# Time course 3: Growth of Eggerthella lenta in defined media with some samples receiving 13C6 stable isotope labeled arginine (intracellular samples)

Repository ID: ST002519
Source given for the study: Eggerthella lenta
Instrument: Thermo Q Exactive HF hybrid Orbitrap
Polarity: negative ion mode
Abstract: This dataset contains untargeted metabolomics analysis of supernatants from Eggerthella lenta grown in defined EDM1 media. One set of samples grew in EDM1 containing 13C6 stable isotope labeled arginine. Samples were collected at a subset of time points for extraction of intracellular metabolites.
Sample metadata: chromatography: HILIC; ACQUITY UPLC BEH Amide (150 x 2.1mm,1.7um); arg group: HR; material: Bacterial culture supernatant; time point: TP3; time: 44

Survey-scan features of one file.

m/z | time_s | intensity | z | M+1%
245.9709 | 524 | 5.1e4 | - | -
214.8799 | 524 | 4.1e4 | - | -
313.9584 | 524 | 3.2e4 | - | -
187.8611 | 524 | 2.9e4 | - | -
168.0277 | 524 | 2.8e4 | - | -
146.9343 | 524 | 2.7e4 | - | -
304.0028 | 524 | 2.6e4 | - | -
153.8686 | 524 | 2.5e4 | - | -
266.0050 | 524 | 2.3e4 | - | -
315.8336 | 524 | 2.2e4 | - | -
285.9638 | 524 | 1.9e4 | - | -
260.9167 | 524 | 1.8e4 | - | -
264.8821 | 524 | 1.8e4 | - | -
317.8306 | 524 | 1.7e4 | - | -
178.9032 | 524 | 1.6e4 | - | -
189.8581 | 524 | 1.6e4 | - | -
219.8457 | 524 | 1.5e4 | - | -
315.0813 | 524 | 1.5e4 | - | -
216.8768 | 524 | 1.4e4 | - | -
325.8626 | 524 | 1.4e4 | - | -
274.8911 | 524 | 1.3e4 | - | -
195.8554 | 524 | 1.2e4 | - | -
211.8856 | 524 | 1.2e4 | - | -
98.9069 | 524 | 1.1e4 | - | -
116.0717 | 524 | 9.4e4 | 1 | 6
115.9159 | 524 | 1.5e4 | - | -
113.0084 | 524 | 1.5e4 | - | -
233.1548 | 525 | 1.5e4 | - | -
233.9361 | 526 | 8.6e4 | - | -
231.8659 | 526 | 4.9e4 | - | -
451.1942 | 526 | 3.7e4 | - | -
451.1211 | 526 | 3.0e4 | - | -
142.9441 | 526 | 2.4e4 | - | -
231.9445 | 526 | 2.4e4 | - | -
143.9520 | 526 | 2.2e4 | - | -
147.9270 | 526 | 2.2e4 | - | -
137.0965 | 526 | 2.1e4 | - | -
468.1845 | 526 | 2.1e4 | - | -
188.9456 | 526 | 1.6e4 | - | -
399.1807 | 526 | 1.6e4 | - | -
244.1013 | 526 | 1.5e4 | - | -
264.0830 | 526 | 1.5e4 | - | -
278.0856 | 527 | 1.4e5 | - | -
356.2082 | 527 | 1.4e5 | - | -
216.0853 | 527 | 1.3e5 | - | -
217.0302 | 527 | 1.2e5 | - | -
135.0961 | 527 | 1.1e5 | - | -
382.2034 | 527 | 8.8e4 | - | -
242.1010 | 527 | 8.2e4 | - | -
181.1056 | 527 | 7.1e4 | - | -
237.0842 | 527 | 7.1e4 | - | -
235.0407 | 527 | 7.0e4 | - | -
461.1499 | 527 | 6.7e4 | - | -
294.1018 | 527 | 6.4e4 | - | -
377.1867 | 527 | 6.0e4 | - | -
596.2604 | 527 | 5.2e4 | - | -
185.9474 | 527 | 4.1e4 | - | -
218.0824 | 527 | 4.0e4 | - | -
182.1128 | 527 | 3.6e4 | - | -
359.2181 | 527 | 3.4e4 | - | -
163.0821 | 527 | 3.4e4 | - | -
279.0307 | 527 | 3.2e4 | - | -
361.0225 | 527 | 3.1e4 | - | -
238.0874 | 527 | 3.0e4 | - | -
378.1901 | 527 | 2.6e4 | - | -
178.1019 | 527 | 2.6e4 | - | -
366.0390 | 527 | 2.5e4 | - | -
277.0822 | 527 | 2.2e4 | - | -
503.1658 | 527 | 1.9e4 | - | -
272.0656 | 527 | 1.7e4 | - | -
460.1460 | 527 | 1.6e4 | - | -
274.0139 | 527 | 1.5e4 | - | -
529.1372 | 527 | 1.5e4 | - | -
245.1086 | 527 | 1.4e4 | - | -
298.0444 | 527 | 1.2e4 | - | -
90.9886 | 527 | 4.4e4 | - | -
586.3050 | 527 | 4.2e4 | - | -
231.8699 | 527 | 3.5e4 | - | -
320.0269 | 527 | 3.3e4 | - | -
231.9210 | 527 | 2.6e4 | - | -
249.9425 | 527 | 1.8e4 | - | -
359.0193 | 527 | 1.3e4 | - | -
218.0304 | 527 | 1.2e4 | - | -
147.0301 | 527 | 1.2e4 | - | -
265.0864 | 528 | 1.4e5 | - | -
300.0675 | 528 | 6.4e4 | - | -
263.0313 | 528 | 6.2e4 | - | -
231.9993 | 528 | 3.9e4 | - | -
238.0673 | 528 | 3.8e4 | - | -
247.0928 | 528 | 3.2e4 | - | -
270.2229 | 528 | 3.1e4 | - | -
135.0300 | 528 | 2.4e4 | - | -
100.9527 | 528 | 1.7e4 | - | -
212.0193 | 528 | 1.6e4 | - | -
455.1300 | 528 | 1.6e4 | - | -
435.0300 | 528 | 1.5e4 | - | -
240.0644 | 528 | 1.2e4 | - | -
326.0391 | 529 | 6.6e4 | - | -
522.2254 | 529 | 4.4e4 | - | -
242.0761 | 529 | 3.0e4 | - | -
